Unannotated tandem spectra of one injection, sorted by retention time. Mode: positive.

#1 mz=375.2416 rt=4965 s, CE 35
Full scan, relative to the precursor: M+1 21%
203.0739 30
221.0673 6
259.2209 5
283.2709 5
291.2964 8
295.1956 6
313.2602 26
314.2635 7
315.2597 7
325.3207 28
326.2961 7
329.2737 5
339.3142 11
343.3174 56
344.3195 14
347.3420 5
357.3059 100
358.3150 29

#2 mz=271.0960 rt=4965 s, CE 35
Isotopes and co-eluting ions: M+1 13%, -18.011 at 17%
202.9897 100

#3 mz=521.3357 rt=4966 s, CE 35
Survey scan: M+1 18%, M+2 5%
184.2089 6
185.0542 67
503.3963 100

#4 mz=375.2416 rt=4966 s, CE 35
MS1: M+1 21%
203.1426 27
221.1916 6
231.1663 4
283.2760 6
287.2513 4
291.3120 9
295.3375 5
297.2382 4
303.2915 4
313.2661 27
315.3754 7
325.3159 29
329.3267 4
331.2572 8
339.2979 13
343.2759 54
347.3183 6
357.2856 100

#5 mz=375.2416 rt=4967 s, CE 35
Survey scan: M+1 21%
203.0589 30
221.0223 5
231.1270 5
283.2554 5
291.2908 8
303.3399 5
313.2460 23
314.2709 7
315.2954 8
325.2717 29
326.3526 9
331.2697 6
339.2968 11
343.2977 53
344.3111 16
347.3193 6
357.3104 100
358.3013 29

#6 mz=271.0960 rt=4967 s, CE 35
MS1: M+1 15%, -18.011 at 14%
203.0185 100

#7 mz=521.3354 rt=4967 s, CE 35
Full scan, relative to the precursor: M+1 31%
184.0877 6
185.0050 56
503.4572 100

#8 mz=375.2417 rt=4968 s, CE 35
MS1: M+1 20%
203.1205 24
221.1575 4
231.1662 4
283.2190 6
287.2901 5
291.3023 9
295.3040 4
297.3194 4
303.3695 4
313.2502 26
315.3922 6
324.7241 4
325.3324 25
329.2715 4
331.2361 8
339.2937 11
343.3902 51
357.3095 100

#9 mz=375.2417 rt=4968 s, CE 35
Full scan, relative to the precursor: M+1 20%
203.0943 30
221.0453 5
231.1080 5
283.2377 6
291.3021 8
295.2531 6
313.2635 27
314.2794 5
315.2959 7
325.2871 28
326.3106 7
331.3032 8
339.2969 12
343.2999 54
344.4026 13
347.3650 6
357.2804 100
358.2883 27

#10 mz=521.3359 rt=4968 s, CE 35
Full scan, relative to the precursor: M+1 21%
184.0892 3
185.0615 47
503.4225 100

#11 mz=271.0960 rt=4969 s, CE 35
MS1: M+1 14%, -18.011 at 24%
203.0261 100

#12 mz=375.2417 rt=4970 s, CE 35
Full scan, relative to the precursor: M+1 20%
203.0489 26
221.1257 4
231.1066 5
259.2738 4
283.2142 7
291.3299 8
295.3363 6
303.3393 5
313.2097 28
315.2728 8
325.2363 30
329.3292 4
331.2598 7
339.3335 13
342.3788 5
343.3516 49
347.3207 4
357.2597 100

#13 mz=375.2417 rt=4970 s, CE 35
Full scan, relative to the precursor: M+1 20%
203.1450 29
204.1741 4
221.2328 5
259.2778 4
283.1949 6
291.2654 8
303.3030 5
313.2822 23
314.3232 8
315.3008 6
325.2845 26
326.3902 9
339.3400 8
343.3181 53
344.4058 16
347.3424 6
357.3159 100
358.4020 32

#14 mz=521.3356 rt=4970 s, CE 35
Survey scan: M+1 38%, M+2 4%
184.1839 5
185.0703 43
503.4161 100

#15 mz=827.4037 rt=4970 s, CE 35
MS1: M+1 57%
277.1612 4
329.3579 4
371.1979 3
481.5587 5
533.4605 3
643.4369 4
661.5096 6
679.4292 5
715.6453 7
733.5379 5
790.9627 15
791.5905 20
808.6171 38
809.5634 100

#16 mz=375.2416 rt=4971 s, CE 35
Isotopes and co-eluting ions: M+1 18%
203.0525 28
221.0961 5
231.1483 5
259.1797 4
283.2117 6
291.3268 10
295.2687 6
297.2635 4
303.3001 3
313.3152 26
315.2899 6
325.2184 33
331.2205 6
339.3040 11
342.2715 3
343.3994 56
347.3771 6
357.2666 100

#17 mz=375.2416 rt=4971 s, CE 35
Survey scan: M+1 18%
203.0705 28
221.1644 5
283.2346 5
291.1865 9
295.2187 4
303.3152 4
313.2544 25
314.3134 7
315.3250 6
325.2908 25
326.2625 7
331.3057 7
339.3059 10
343.2953 53
344.2922 14
347.3448 7
357.3001 100
358.3974 28

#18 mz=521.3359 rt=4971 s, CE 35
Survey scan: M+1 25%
184.0049 4
185.0509 39
503.4207 100

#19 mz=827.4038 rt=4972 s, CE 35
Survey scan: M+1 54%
277.2472 5
329.1505 6
371.2953 3
481.5251 3
513.4835 5
515.5233 4
557.6356 3
661.5533 6
679.4772 4
715.6172 10
733.5197 4
747.4608 3
790.4236 6
791.4131 32
808.6809 32
809.4792 100

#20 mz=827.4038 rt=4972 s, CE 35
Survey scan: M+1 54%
277.0067 4
329.1803 4
481.4412 4
643.4998 3
661.5129 6
679.4149 4
715.4741 6
733.5268 3
791.4725 29
809.4676 100
810.5279 8

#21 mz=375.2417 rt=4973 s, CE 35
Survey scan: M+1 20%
203.0685 27
221.1920 4
231.1568 5
259.2105 4
283.2378 5
287.3080 4
291.2732 9
295.2757 5
297.3136 4
313.2470 26
315.3232 7
325.3835 28
329.2677 5
331.2779 6
339.3145 11
343.3320 49
357.2702 100

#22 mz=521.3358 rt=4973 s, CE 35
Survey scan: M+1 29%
184.1442 5
185.1159 35
503.4512 100

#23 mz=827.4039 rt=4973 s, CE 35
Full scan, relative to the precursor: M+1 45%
277.2196 4
481.4799 5
513.4205 4
515.4449 3
661.4942 5
679.5172 5
715.5819 7
733.5750 4
790.5248 6
791.5585 25
808.5134 21
809.4749 100

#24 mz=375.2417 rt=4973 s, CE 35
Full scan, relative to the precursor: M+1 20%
203.0538 32
221.0865 5
259.2438 5
283.2092 6
291.2137 9
303.2970 5
313.2601 26
314.3448 7
315.2945 7
325.2986 27
326.2908 8
331.2861 7
339.2788 11
343.3133 56
344.4157 16
347.3852 6
357.2879 100
358.3293 32

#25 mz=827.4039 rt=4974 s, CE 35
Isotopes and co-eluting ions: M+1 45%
277.2115 4
329.3117 3
481.4422 4
661.4527 4
679.3770 4
715.4638 7
733.4261 4
791.4792 27
809.4362 100
810.4176 6

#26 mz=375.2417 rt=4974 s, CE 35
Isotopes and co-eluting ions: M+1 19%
203.0881 25
221.1567 4
231.0284 4
259.2918 4
283.3521 5
287.2498 4
291.2314 8
295.2595 4
313.2186 24
325.3480 26
329.3170 5
331.3108 7
339.3688 11
343.2969 52
347.3381 7
357.2783 100

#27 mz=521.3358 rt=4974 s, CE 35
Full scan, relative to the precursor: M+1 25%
184.0715 3
185.0577 33
503.4446 100

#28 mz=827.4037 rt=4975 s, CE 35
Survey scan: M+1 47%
277.2000 6
329.2948 6
481.4886 5
499.5411 5
515.6020 4
539.4446 3
557.3527 4
643.5969 4
645.4298 4
661.6158 5
679.3166 5
715.6070 10
733.6127 6
747.5427 3
790.9720 18
791.7141 30
808.7270 45
809.5308 100

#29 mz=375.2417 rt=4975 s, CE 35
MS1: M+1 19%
203.1136 28
221.0941 5
231.1589 5
283.2078 6
291.3229 10
303.3185 5
313.2735 27
314.2608 7
315.3359 6
325.2812 29
326.3372 7
331.1971 9
339.3056 12
343.3364 58
344.3262 14
347.3583 6
357.2630 100
358.3160 27

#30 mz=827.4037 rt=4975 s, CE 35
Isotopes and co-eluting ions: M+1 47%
277.2011 4
329.2669 3
661.4558 5
679.5256 3
715.5154 6
733.4915 3
791.4833 24
809.4401 100

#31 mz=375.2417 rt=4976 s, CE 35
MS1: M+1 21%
203.0699 26
221.1976 5
231.1330 3
259.2751 4
283.1994 6
287.2940 4
295.2019 5
297.3007 4
313.3007 29
315.3436 7
325.2523 29
329.3718 3
331.3576 8
339.3677 11
343.4148 55
357.2946 100

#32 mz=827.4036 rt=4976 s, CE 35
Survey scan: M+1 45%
277.1978 5
329.3369 7
481.4572 5
499.6616 4
643.5361 4
645.5206 3
661.5621 9
679.4952 5
715.6336 9
733.3950 7
747.7112 3
751.5434 3
790.6716 10
791.5992 30
808.6105 35
809.4451 100

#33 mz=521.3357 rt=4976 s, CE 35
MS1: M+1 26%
184.0531 4
185.0834 33
337.3206 3
503.5043 100

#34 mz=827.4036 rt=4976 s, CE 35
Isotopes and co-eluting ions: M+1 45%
277.0718 4
329.2877 5
481.4743 4
661.4371 5
679.2725 4
715.4766 7
791.4765 29
809.4778 100
810.5273 4

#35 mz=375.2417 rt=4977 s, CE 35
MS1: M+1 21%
203.1264 28
221.0383 5
231.1612 4
283.2140 6
291.3030 7
295.1987 5
313.2377 25
314.2977 7
315.3355 8
325.2997 28
326.3052 7
331.3035 6
339.3074 11
343.3443 52
344.2922 12
347.3945 5
357.3169 100
358.3461 25

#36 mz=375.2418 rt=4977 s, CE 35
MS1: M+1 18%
203.0475 28
221.2277 5
231.0820 4
259.3117 4
283.3255 6
291.3503 9
295.3073 5
297.3492 4
303.3434 4
313.2802 27
315.3777 7
325.3297 30
329.2939 5
331.2502 7
339.3364 13
343.2899 57
347.4230 6
357.3599 100

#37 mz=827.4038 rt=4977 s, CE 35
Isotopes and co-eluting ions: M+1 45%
277.1428 3
329.2687 4
481.5504 3
513.2860 4
515.5197 3
661.5479 7
679.3246 6
715.4986 5
733.5895 4
751.6010 3
790.7034 6
791.6033 29
808.5268 24
809.5289 100

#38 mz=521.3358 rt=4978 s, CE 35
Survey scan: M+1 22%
185.0518 34
503.4549 100

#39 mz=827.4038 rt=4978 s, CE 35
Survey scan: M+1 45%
277.0295 5
329.2595 4
481.4879 4
661.4542 5
679.4533 4
715.5107 5
733.4484 3
791.4438 25
809.4587 100
810.5480 5

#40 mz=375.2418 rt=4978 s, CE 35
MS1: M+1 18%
203.0716 28
204.0652 5
221.1504 6
283.2155 5
291.3302 10
303.2567 5
313.2848 24
314.3404 7
315.3850 8
325.2606 26
326.2860 10
331.2846 6
339.2531 9
340.3431 5
343.3297 48
344.2923 17
357.2986 100
358.3259 32

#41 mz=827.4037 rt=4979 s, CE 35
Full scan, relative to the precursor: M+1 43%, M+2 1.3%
277.1388 4
329.3347 5
481.4051 4
513.5510 4
515.3813 3
557.4481 3
643.4938 3
661.5200 6
679.2327 4
715.4887 8
733.3741 5
765.5996 3
790.3633 6
791.4188 33
808.4962 20
809.4771 100

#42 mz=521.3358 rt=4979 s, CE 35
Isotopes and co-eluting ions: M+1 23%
185.0536 29
503.4841 100

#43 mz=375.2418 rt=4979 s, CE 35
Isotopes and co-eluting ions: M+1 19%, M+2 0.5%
203.0885 26
221.0905 5
259.2007 4
277.1637 4
283.2664 6
287.3295 5
291.3638 7
295.2057 5
303.3174 5
313.2909 25
315.2978 7
325.2540 30
329.3598 4
331.3770 6
339.2892 12
343.2660 60
356.6613 7
357.3208 100

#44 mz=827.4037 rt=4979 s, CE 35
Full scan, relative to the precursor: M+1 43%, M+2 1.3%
277.1266 4
481.4327 3
661.5453 4
679.3892 4
715.5139 7
733.4886 4
791.4719 27
809.4539 100

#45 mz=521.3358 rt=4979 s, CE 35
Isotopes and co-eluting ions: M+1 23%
185.0001 44
186.1084 4
503.4839 100
504.5120 57

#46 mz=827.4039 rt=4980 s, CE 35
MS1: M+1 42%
277.2046 5
329.2852 4
415.3138 3
481.5641 4
499.3808 3
513.4945 4
645.5219 3
661.4971 6
679.3813 4
715.5474 7
733.5118 4
765.4958 3
790.4835 6
791.5880 33
808.6323 24
809.5102 100

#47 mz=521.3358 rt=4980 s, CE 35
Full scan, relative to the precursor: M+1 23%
184.1703 4
185.0846 28
503.4116 100

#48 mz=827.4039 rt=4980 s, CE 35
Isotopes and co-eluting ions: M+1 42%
277.0803 4
481.4792 4
661.3892 5
679.5294 3
715.5285 7
733.5552 3
751.5285 3
791.4976 26
809.4072 100
810.4509 3

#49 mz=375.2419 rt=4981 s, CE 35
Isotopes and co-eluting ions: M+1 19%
203.1052 26
221.2071 4
231.1688 4
259.3032 4
283.2095 5
287.2244 3
291.3594 7
295.2528 4
297.2601 4
303.3090 4
313.2349 27
315.3029 7
325.3254 27
331.3422 8
339.2995 11
343.2675 51
347.2631 6
357.2709 100

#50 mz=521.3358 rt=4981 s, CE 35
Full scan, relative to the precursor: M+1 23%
185.0699 41
503.4429 100
504.4543 43

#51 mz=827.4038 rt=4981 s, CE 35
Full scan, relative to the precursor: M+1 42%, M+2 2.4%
277.1662 4
329.3129 3
481.4324 5
513.5214 4
515.4617 3
539.5261 3
661.5410 6
679.2955 4
715.3204 9
733.5483 5
790.9006 13
791.5320 21
808.5631 21
809.4327 100

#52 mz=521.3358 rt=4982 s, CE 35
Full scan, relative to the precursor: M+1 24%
184.9754 31
503.4083 100

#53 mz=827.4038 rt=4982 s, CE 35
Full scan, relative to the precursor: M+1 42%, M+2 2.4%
277.1082 4
329.1672 3
481.4213 4
661.5950 5
679.4559 4
715.5921 7
733.4763 4
751.4668 3
791.4716 27
809.4405 100
810.5566 5

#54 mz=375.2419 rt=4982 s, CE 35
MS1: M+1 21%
203.0642 33
221.1820 5
231.1368 5
283.1795 7
287.2703 5
291.3345 10
295.3004 6
297.2772 4
303.2878 5
313.2130 28
325.2365 32
329.3079 5
331.3036 9
339.2690 13
343.2860 62
347.3080 6
356.6762 9
357.3011 100

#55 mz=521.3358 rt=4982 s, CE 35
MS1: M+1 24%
185.0214 41
503.4836 100
504.5221 44

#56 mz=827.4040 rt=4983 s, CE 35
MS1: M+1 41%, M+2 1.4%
277.1107 6
301.2708 3
329.2076 6
479.4276 3
481.5500 5
513.4003 4
515.4569 3
539.4855 4
643.3298 6
661.4908 7
679.3147 6
715.4399 11
733.4018 8
773.6210 3
790.6317 5
791.4874 29
808.6998 32
809.4742 100

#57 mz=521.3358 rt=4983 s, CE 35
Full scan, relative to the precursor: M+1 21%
185.1056 29
502.5813 6
503.4863 100

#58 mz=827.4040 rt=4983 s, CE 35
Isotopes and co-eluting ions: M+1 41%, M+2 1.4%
277.1280 4
329.2692 4
481.4530 3
661.5331 5
679.3824 4
715.4506 7
733.4410 3
791.4503 26
809.4326 100
810.5505 9

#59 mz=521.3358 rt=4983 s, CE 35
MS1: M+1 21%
185.0407 39
503.4832 100
504.4619 47

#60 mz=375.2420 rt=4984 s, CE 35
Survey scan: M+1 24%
203.0541 26
221.1647 5
231.1103 5
259.2057 4
283.2643 6
291.2300 8
295.2127 5
297.3440 4
303.3467 5
313.2618 26
325.2559 28
329.3276 3
331.2436 6
339.2976 11
343.2685 53
347.3289 5
357.2614 100

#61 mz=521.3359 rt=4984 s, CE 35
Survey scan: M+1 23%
185.1237 28
503.4067 100

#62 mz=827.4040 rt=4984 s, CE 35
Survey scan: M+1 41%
277.1988 4
329.2313 4
371.3647 3
481.5486 5
513.3201 4
515.4001 3
539.5007 3
611.6699 3
643.3712 4
661.4999 6
679.4914 5
715.5521 9
733.4600 4
751.5607 4
790.5091 5
791.4716 35
808.6164 21
809.5618 100

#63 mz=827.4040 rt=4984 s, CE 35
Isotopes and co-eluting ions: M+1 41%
277.0855 3
329.2077 3
661.4846 6
679.3082 4
715.4596 7
733.5971 3
791.4517 26
809.4468 100
810.4292 10

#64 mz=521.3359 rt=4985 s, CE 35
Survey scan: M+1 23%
185.0403 38
503.4298 100
504.4819 39

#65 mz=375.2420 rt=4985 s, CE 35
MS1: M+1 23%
203.0536 27
221.1874 4
231.1666 3
259.3048 3
283.3170 6
287.3607 4
291.3227 10
295.2922 4
297.3535 4
313.2814 27
325.2983 26
329.2858 4
331.3886 6
339.3955 10
343.2679 51
347.3839 5
357.2523 100

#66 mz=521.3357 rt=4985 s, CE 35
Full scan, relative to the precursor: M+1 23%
185.1293 29
503.4131 100

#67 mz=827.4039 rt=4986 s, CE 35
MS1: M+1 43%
277.2174 4
329.2996 5
481.5411 6
513.3195 4
643.4261 3
661.4417 9
679.3664 4
715.5975 11
733.5123 4
747.7056 3
751.6177 4
790.6137 7
791.5035 32
808.5432 22
809.4837 100

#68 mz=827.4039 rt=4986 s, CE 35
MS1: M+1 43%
329.2138 4
481.4125 5
661.4589 4
679.4505 4
715.4757 9
733.6341 3
791.4271 27
809.4094 100
810.5622 6

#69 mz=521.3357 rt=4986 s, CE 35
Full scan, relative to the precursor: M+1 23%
185.1204 43
186.0580 5
503.4601 100
504.4756 52

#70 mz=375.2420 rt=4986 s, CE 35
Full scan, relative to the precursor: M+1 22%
203.0974 23
221.2072 3
231.1213 5
259.2014 4
283.3152 6
287.3483 3
291.3096 8
295.2151 4
297.3134 4
303.2434 3
313.3010 25
325.3077 28
329.2823 5
331.3719 6
339.2832 11
342.3379 3
343.3224 47
357.2893 100

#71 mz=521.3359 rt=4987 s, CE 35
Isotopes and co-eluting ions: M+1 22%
185.0405 27
503.4399 100

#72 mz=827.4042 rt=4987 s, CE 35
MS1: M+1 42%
277.2151 4
329.3292 7
415.2977 3
481.5210 5
499.3697 3
513.4467 3
515.5044 3
643.6660 3
661.4695 6
679.3160 5
715.6003 9
733.4706 5
790.5389 6
791.5473 31
808.5532 22
809.5545 100

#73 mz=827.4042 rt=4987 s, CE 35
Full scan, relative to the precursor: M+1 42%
329.3101 4
481.5101 4
679.3373 3
715.5106 6
733.5572 5
791.4581 25
809.4747 100
810.4998 4

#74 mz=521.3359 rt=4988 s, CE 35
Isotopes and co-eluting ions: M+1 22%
185.0396 37
503.4568 100
504.4440 38

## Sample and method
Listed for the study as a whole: Petroselinum crispum, blank sample
Mass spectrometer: LTQ-FT (Thermo Fisher Scientific)
This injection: organism: Petroselinum crispum; treatment: cultivation shelf grown, 15N labeled; tissue: root; cultivar: Paramount
Study: LC-MS analysis of parsley
Accession: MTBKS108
